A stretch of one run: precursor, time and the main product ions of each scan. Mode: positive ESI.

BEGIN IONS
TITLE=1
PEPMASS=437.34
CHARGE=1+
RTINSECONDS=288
151.1185 97
201.1970 37
214.9823 27
216.1276 32
256.2635 28
279.0026 46
283.1565 30
294.0269 15
294.6824 41
296.9120 35
305.8646 15
342.9116 44
346.9774 43
359.3933 108
379.0432 21
390.9555 166
391.9087 999
402.1091 21
418.9825 55
428.7774 28
END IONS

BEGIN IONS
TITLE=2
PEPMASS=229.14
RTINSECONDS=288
69.9130 36
82.8930 32
84.9519 22
86.0350 12
110.9099 16
115.9157 909
129.0067 229
130.0239 15
137.1274 14
141.0437 27
141.9728 19
146.8531 414
158.0910 12
170.8447 18
182.9323 67
184.0511 16
187.0263 53
187.7980 29
193.2191 81
206.0746 15
211.0374 999
211.9919 25
END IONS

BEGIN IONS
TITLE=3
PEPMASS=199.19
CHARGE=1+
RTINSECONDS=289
71.9027 51
82.8829 77
83.9551 52
86.0447 43
93.0104 32
93.8589 59
95.0569 32
97.0315 36
98.0664 54
99.9211 33
100.9928 38
107.9591 46
110.0079 33
111.0621 69
115.1168 33
120.8940 37
122.1169 35
140.0224 60
157.1160 29
157.9102 999
181.1829 290
189.8864 45
END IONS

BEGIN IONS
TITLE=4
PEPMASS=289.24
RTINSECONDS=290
89.0431 40
142.0172 84
144.8189 354
153.9537 94
155.0824 71
171.1923 38
173.2072 121
188.8678 37
194.9879 124
229.2014 48
231.0333 51
243.0106 806
245.1279 999
247.7774 103
250.9962 94
256.9426 51
261.0847 57
265.1130 39
268.2675 331
271.1005 937
271.9032 241
280.9366 167
END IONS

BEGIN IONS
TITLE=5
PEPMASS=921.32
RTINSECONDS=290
416.2733 118
425.0172 78
506.0254 141
506.7444 347
514.9598 91
587.5389 999
588.2658 238
596.1783 86
668.3149 326
668.9335 720
677.7446 193
678.8831 87
749.6689 861
750.4700 168
758.6890 219
821.4872 80
830.7188 929
831.4255 178
840.4152 147
848.5121 104
911.8092 421
912.5458 86
END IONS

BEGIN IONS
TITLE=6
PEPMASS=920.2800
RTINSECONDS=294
344.0557 229
353.0052 84
425.2446 120
434.1623 26
506.1997 335
578.2924 106
585.1344 17
587.1412 263
668.2357 999
677.0316 128
677.8210 68
687.1360 18
706.2051 32
746.8976 46
749.2760 443
749.8511 50
758.2126 184
830.4409 268
839.1483 105
909.4667 54
911.3736 155
END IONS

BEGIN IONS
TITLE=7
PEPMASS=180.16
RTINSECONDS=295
81.0365 115
88.0444 243
89.8778 683
97.9133 128
105.1173 104
110.0388 55
115.9581 114
119.9454 70
120.8906 58
134.0833 20
134.9274 326
136.9500 271
137.9063 89
138.8800 672
144.9323 193
152.1808 651
159.9635 44
161.8312 819
163.1169 999
165.1537 120
END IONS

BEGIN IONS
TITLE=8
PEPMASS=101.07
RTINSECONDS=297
57.9122 56
58.8989 999
71.9596 129
72.9246 264
73.9516 274
83.9594 213
END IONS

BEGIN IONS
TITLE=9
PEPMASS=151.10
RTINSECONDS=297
56.9072 13
88.9157 999
95.0594 43
104.9762 26
106.9436 77
109.0360 44
123.0878 58
124.1294 29
127.9321 26
132.9008 660
134.0266 46
139.0144 472
141.8727 18
END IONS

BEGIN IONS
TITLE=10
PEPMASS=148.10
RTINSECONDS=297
69.0000 16
72.0285 63
85.9728 41
101.0338 145
101.9286 310
102.9804 114
103.8678 60
112.0468 219
115.0289 67
117.8718 55
119.9605 112
121.0720 240
129.9924 999
131.0383 259
133.1213 80
END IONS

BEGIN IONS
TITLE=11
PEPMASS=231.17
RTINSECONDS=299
71.8945 999
101.0071 12
124.9968 17
131.9698 271
145.1127 11
157.1971 11
170.1409 23
170.9724 33
185.1005 281
188.7803 17
189.9011 53
199.1008 21
203.0539 28
210.1411 19
213.0840 227
214.0162 53
231.1724 20
END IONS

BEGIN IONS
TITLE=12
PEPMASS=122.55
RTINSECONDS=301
68.9768 114
78.9556 176
81.0192 157
82.0833 23
92.0284 295
93.9844 195
95.0092 999
103.8619 892
END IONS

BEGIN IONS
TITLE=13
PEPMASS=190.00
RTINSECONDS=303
63.8941 36
92.8668 21
116.0335 48
127.0568 70
129.0572 32
129.9899 46
131.9629 23
133.0587 122
134.1200 27
143.8399 71
144.8530 137
147.0038 40
148.1125 89
148.8063 999
154.9300 104
156.1217 89
166.8818 50
171.1154 108
171.9706 450
173.0469 761
175.1382 53
181.0724 64
END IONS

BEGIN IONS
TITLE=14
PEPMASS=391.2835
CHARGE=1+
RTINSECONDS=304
122.0777 17
148.9322 999
149.9051 494
166.9995 114
167.9949 76
186.9246 14
198.9841 14
260.2451 31
260.9218 123
278.9076 130
279.8807 379
286.0797 15
307.9412 18
317.9817 14
353.8234 11
383.2354 23
END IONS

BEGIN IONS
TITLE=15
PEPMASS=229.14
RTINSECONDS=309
82.9974 44
86.0385 28
97.0681 24
101.0130 21
111.0564 23
115.9066 415
123.1544 14
124.9442 29
128.8940 269
141.1453 22
146.9188 247
150.9937 25
172.8999 37
179.1060 30
182.8653 30
186.9030 19
187.8120 90
193.2057 85
207.0463 34
211.0359 999
212.1650 42
229.1420 32
END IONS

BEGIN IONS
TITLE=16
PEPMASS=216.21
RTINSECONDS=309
86.0965 105
88.9790 31
109.0833 10
114.0735 47
116.1159 58
127.1093 77
129.1357 28
129.8887 79
152.9466 60
157.0454 150
160.0111 98
169.9127 786
171.1217 558
171.9953 41
173.9422 181
174.8547 999
181.0715 74
186.9478 29
198.1199 479
199.1954 702
200.1176 37
END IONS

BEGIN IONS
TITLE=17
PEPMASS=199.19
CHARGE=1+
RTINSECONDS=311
68.8840 55
73.9464 41
82.9668 80
83.9301 80
94.0973 39
94.9116 48
96.9538 80
97.9723 75
100.0165 55
107.0628 53
108.0157 101
110.9809 107
111.9851 82
114.8478 41
121.9766 78
139.0387 105
152.9367 53
157.0350 126
157.8693 999
163.1687 38
180.9512 400
182.0911 79
END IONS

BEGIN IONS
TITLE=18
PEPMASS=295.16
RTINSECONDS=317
85.9608 244
116.0353 11
125.0383 19
160.9515 11
164.9151 33
182.0071 819
196.9897 12
216.9493 10
219.1482 11
227.9821 12
233.0844 12
249.2047 104
260.0958 19
266.9662 19
273.8177 13
277.0499 999
278.2019 14
279.0616 55
286.0469 33
END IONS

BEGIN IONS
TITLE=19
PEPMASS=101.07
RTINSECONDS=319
72.9816 368
82.9819 999
83.9625 177
END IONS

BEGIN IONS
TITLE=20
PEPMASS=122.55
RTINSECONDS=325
67.0359 53
74.9671 69
79.0524 478
80.9377 288
85.9167 49
87.8961 773
88.8931 340
93.9722 361
95.0494 851
103.8719 999
104.9246 437
110.8724 68
113.1096 80
END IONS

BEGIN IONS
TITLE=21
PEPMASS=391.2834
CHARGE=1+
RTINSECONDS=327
113.9722 12
121.9928 16
148.8992 999
149.9011 479
162.7985 14
166.0629 51
166.9218 266
167.9742 109
241.1776 11
260.9423 34
261.7168 161
278.9388 149
279.9030 354
347.9739 15
373.8616 58
END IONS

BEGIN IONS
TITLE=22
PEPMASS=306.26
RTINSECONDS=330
144.9986 67
146.1581 13
158.9196 12
215.9310 12
216.7989 108
246.2941 12
249.8770 17
252.9581 23
265.0939 11
269.8174 212
271.1684 40
277.9856 14
282.7378 29
284.3191 14
288.1083 48
288.9749 999
END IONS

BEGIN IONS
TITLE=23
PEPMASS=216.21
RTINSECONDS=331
74.9019 48
90.0493 32
95.0292 27
111.8681 48
128.8675 26
154.9485 39
157.0468 39
159.1441 272
159.9650 106
166.1486 59
169.8879 253
171.1030 999
172.9084 43
174.0176 47
174.8782 812
184.7818 46
187.9217 87
189.1335 254
193.0121 73
195.8661 32
198.0602 419
198.9854 756
END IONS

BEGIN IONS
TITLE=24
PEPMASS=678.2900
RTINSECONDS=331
426.0146 999
443.5290 78
444.1529 497
449.2500 13
472.2848 43
503.1231 22
520.2806 56
531.2330 152
545.3739 40
589.2912 13
632.1203 40
643.1508 57
660.2311 38
669.1899 98
END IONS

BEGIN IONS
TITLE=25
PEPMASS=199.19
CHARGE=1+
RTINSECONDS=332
68.8877 34
80.9726 75
82.9134 67
83.9028 84
92.9657 33
95.0077 39
96.9005 59
97.9090 72
106.9659 70
107.9445 53
111.0093 109
120.9638 52
121.9326 65
125.0569 47
129.0864 60
139.0111 59
153.0837 39
154.8034 38
157.0349 57
157.9411 999
163.0080 127
180.9852 448
END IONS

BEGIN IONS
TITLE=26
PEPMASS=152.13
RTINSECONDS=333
82.0296 29
88.9285 55
89.9650 50
96.1322 15
106.8533 93
108.8973 79
109.8690 185
111.0068 597
112.1258 15
123.0348 56
123.8760 252
124.8953 123
129.0519 49
130.9654 39
133.0312 18
133.9685 999
134.8993 875
140.1211 219
END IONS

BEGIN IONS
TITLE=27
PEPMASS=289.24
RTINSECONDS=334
106.8822 77
173.1236 87
191.0527 180
204.0730 101
216.1693 88
218.1606 170
220.9171 96
225.2418 103
229.0893 152
229.8869 96
234.0029 144
243.2139 647
244.2014 128
245.1657 274
247.0849 277
247.9094 762
252.9653 198
261.1467 129
268.0345 134
271.0668 999
272.1985 238
279.7483 462
END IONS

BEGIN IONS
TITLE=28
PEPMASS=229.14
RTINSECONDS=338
70.9351 13
84.9451 21
95.0825 24
97.0100 11
101.0182 36
109.0955 11
111.0216 25
115.9183 22
123.1243 17
128.8952 251
129.9700 28
141.1146 23
142.9173 10
146.8885 351
157.0734 18
173.0311 26
183.0280 53
187.8797 114
193.0700 96
194.2222 18
211.0267 999
212.0316 22
END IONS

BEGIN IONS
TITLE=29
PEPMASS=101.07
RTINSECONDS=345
57.7752 31
58.8430 290
59.8349 999
72.8510 90
73.7857 151
82.8820 570
83.8161 107
END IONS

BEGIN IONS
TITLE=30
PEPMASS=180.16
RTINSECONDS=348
81.9167 43
88.0185 448
90.0723 327
97.8716 122
109.0365 189
110.0369 194
119.8333 42
123.9528 75
131.8817 82
135.0271 466
136.9381 585
138.0224 280
138.8441 614
143.9781 237
148.0715 161
151.9439 66
159.1877 999
162.0243 427
163.0974 727
164.0309 82
END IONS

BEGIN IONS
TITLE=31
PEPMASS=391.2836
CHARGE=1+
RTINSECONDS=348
113.9529 26
148.9082 999
149.9587 502
166.9857 173
168.0120 72
265.2693 19
279.0386 191
279.9851 306
338.0855 19
353.1666 25
374.3341 22
375.6505 17
END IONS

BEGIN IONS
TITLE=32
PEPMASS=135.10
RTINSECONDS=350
72.8841 487
88.8497 999
116.9614 554
END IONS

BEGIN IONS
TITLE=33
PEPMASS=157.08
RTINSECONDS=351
57.9557 38
83.0359 30
92.8705 33
93.9188 20
94.8797 20
96.0506 10
96.8938 305
100.1289 21
110.1194 13
110.8916 157
112.0522 60
112.9612 188
113.8455 132
115.0698 73
120.9859 66
128.9966 66
129.8494 78
138.8795 999
139.9600 106
141.9187 16
149.1555 71
END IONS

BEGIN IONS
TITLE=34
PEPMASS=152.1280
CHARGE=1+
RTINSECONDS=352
80.9735 21
93.0011 34
94.8632 26
97.0025 35
108.9722 57
110.9978 41
111.9165 106
112.9462 15
124.9306 239
126.0769 48
127.0613 18
134.8655 266
135.9474 999
END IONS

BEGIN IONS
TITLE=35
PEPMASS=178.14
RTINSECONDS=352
54.9489 27
109.9570 28
115.9564 999
119.0067 45
119.8689 26
122.0344 46
124.9522 23
131.8293 314
133.0007 30
133.8784 35
135.9286 51
136.9570 16
141.8898 156
144.0498 16
149.9999 155
151.0367 13
157.9290 571
159.8538 304
161.1268 98
164.0681 37
168.8501 722
END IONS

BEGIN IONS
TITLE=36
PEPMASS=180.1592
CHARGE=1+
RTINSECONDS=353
92.8706 26
97.0218 59
98.9807 178
111.0246 41
113.0030 19
114.1143 22
120.9616 89
122.9086 86
124.1435 21
125.0302 80
135.0101 105
136.1595 42
138.0411 58
138.9526 18
139.8247 999
145.0375 39
148.9456 47
152.0079 29
158.1660 54
163.1027 368
163.9511 105
174.0275 24
END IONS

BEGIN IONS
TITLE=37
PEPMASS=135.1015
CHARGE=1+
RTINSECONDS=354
88.9209 596
107.9767 10
108.9138 14
117.9859 999
END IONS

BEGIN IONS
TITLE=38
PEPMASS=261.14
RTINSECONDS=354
85.8737 231
132.0255 999
178.9885 17
215.0874 25
218.9612 440
219.9549 34
237.9126 11
243.0308 108
244.0430 285
END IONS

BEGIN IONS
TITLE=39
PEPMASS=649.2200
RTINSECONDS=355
324.9666 999
476.0724 149
486.7876 179
521.3322 110
543.2099 105
558.4595 579
560.0433 138
END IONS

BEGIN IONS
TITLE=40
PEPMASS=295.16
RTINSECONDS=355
85.9859 141
136.1077 20
165.1729 13
166.1872 22
176.2289 13
181.9497 999
201.0433 37
205.8473 12
213.9703 19
217.1793 14
249.2264 78
252.1420 13
254.1235 12
276.9868 144
277.9949 17
285.7016 24
END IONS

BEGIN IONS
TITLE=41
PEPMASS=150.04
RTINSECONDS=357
81.8680 47
88.0042 95
104.0041 268
105.0462 20
109.0082 111
110.1399 44
121.1164 19
121.9221 50
123.0574 91
132.0191 999
132.8441 308
138.8333 17
141.0773 72
150.0392 346
END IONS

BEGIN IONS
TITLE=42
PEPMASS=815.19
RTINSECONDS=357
536.3333 37
652.4881 394
689.2889 206
806.4692 999
END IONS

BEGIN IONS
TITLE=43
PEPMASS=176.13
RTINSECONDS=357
84.9465 15
88.9706 149
94.0658 25
103.0401 11
125.0392 102
129.9452 198
131.0250 40
131.9950 29
132.9331 30
133.8987 100
134.9902 47
142.9404 56
145.9240 999
148.0439 103
154.8501 514
158.0008 485
159.0652 172
160.9982 31
166.9216 470
END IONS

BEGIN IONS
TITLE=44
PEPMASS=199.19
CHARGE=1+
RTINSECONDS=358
81.0090 83
82.9676 81
84.0228 82
86.9343 45
96.0557 69
96.9742 79
98.0096 78
108.0403 64
111.1393 182
111.9675 43
122.0712 85
128.1182 38
128.9330 59
138.8848 48
152.9318 56
154.9862 43
156.9695 45
157.9378 999
163.1154 63
166.9839 65
181.0245 461
190.1999 36
END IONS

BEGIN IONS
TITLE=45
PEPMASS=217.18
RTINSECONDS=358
69.0774 44
73.0315 154
80.8720 33
84.9575 43
109.9875 40
111.0511 81
120.8818 121
127.0825 305
130.9425 42
136.9678 29
146.9194 31
154.9537 506
171.0710 340
173.0332 642
174.9707 105
176.0759 60
181.0950 361
184.9300 100
190.0910 213
199.0544 999
208.2313 64
217.1768 165
END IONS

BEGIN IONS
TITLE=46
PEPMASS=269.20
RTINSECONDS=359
88.9515 17
94.8573 22
107.0207 55
109.0593 38
135.0423 881
152.9619 40
155.0718 248
172.9104 19
174.9538 58
195.0271 55
197.0621 51
201.0266 17
223.1433 35
228.0629 26
228.9835 26
232.9461 84
233.8788 19
237.1825 80
242.1710 39
246.1498 60
251.0178 999
252.1940 28
END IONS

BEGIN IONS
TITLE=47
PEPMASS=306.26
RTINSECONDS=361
110.9598 11
136.1259 11
145.1002 115
149.1252 18
170.0611 30
170.9310 21
189.1169 20
218.9593 14
231.9810 19
257.8805 31
263.2531 12
265.9245 39
289.2209 999
294.9768 20
297.2045 116
299.7631 32
END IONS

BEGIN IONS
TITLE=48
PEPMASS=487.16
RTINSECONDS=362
176.9571 63
257.0410 133
261.0818 152
303.0833 25
324.8694 350
327.0363 112
338.1405 89
356.3850 208
366.8724 999
411.0406 146
441.2003 64
441.9162 369
469.4068 330
477.6964 445
483.0397 184
END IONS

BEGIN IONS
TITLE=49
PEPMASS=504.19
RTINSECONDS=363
240.9213 83
242.2748 58
253.2448 72
260.1573 153
288.7960 59
316.1396 42
325.0095 999
334.1955 68
354.0357 92
366.4417 78
373.8141 133
381.1194 74
387.3604 44
427.9043 215
450.4403 55
451.3243 115
455.9218 195
458.0849 63
459.1344 60
468.9409 50
486.3430 566
486.8911 617
END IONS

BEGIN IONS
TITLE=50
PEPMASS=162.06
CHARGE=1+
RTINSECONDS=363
71.9702 23
118.9393 351
119.8555 999
120.9076 15
129.9896 11
137.9442 45
144.1033 26
144.9803 18
153.0690 22
END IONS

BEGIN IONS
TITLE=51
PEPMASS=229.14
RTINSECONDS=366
82.9966 20
97.0341 96
100.8999 48
102.9934 39
109.0068 21
111.0548 33
128.9574 191
141.0584 50
146.9335 358
150.9612 105
155.0298 45
168.9311 27
179.0490 32
182.8398 73
186.1691 39
187.9594 64
193.0137 90
194.2082 61
201.1860 31
211.0875 999
211.9795 53
223.2026 21
END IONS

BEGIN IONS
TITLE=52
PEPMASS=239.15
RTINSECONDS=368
88.8748 358
132.9707 999
151.0357 146
162.9528 28
175.0803 10
176.8922 170
189.2393 18
195.0072 65
197.0316 27
221.1208 74
END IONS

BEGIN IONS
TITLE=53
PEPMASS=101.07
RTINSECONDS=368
57.9925 159
71.9373 613
72.9882 203
73.9847 999
83.9052 293
END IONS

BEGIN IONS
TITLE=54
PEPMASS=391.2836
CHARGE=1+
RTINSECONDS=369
148.9265 999
149.9226 491
167.0265 460
167.9238 96
212.7791 14
217.9449 15
226.1102 11
235.8003 41
260.2228 26
260.8759 116
262.1339 20
279.0199 56
279.9973 384
355.3117 116
383.7247 90
END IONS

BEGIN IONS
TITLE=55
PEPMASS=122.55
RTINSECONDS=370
79.0359 295
80.9599 278
87.9155 400
90.0833 74
94.9992 867
95.9454 613
103.9911 999
105.0116 832
END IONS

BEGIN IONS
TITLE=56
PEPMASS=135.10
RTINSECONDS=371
72.8811 520
88.8846 999
106.8957 11
116.9391 564
END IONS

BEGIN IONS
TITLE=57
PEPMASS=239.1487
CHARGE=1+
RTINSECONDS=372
89.0141 582
89.9623 296
132.9689 999
133.9952 989
139.0523 37
140.1246 18
149.9775 33
151.0937 47
152.2005 49
153.0470 16
163.9508 16
170.8009 18
177.1035 100
177.8441 224
180.0692 46
191.1675 20
195.0258 545
195.9382 90
204.0687 27
211.9014 31
222.1001 344
223.0226 207
END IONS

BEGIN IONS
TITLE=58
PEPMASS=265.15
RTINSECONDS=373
99.9908 66
119.8810 999
148.1427 13
149.0954 10
218.9945 216
220.0945 10
247.0790 151
248.2917 15
END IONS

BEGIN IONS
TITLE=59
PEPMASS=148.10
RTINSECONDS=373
74.0833 91
83.9865 648
85.9229 849
102.1070 162
104.0363 358
105.0512 609
106.9608 122
129.9663 999
130.9167 46
136.1634 572
END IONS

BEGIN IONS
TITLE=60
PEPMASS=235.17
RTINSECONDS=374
72.9546 11
86.9074 11
101.1084 24
123.0269 44
143.1633 20
145.0325 23
152.9941 20
176.8430 10
179.0576 999
185.1098 12
190.1180 25
193.0728 60
193.9852 23
198.9908 11
203.1400 13
207.1568 17
212.1858 20
217.0628 168
218.0007 36
END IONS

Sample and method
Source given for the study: sea water
Mass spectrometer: TSQ Vantage (Thermo Scientific)
Setting: coastal bay, surface water
Method: reverse phase LC, TSQ Vantage SRM, ESI
Material: surface seawater
Data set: MetaboLights MTBLS293 - GNPS Metabolites from surface seawater collected in Narragansett Bay
Repository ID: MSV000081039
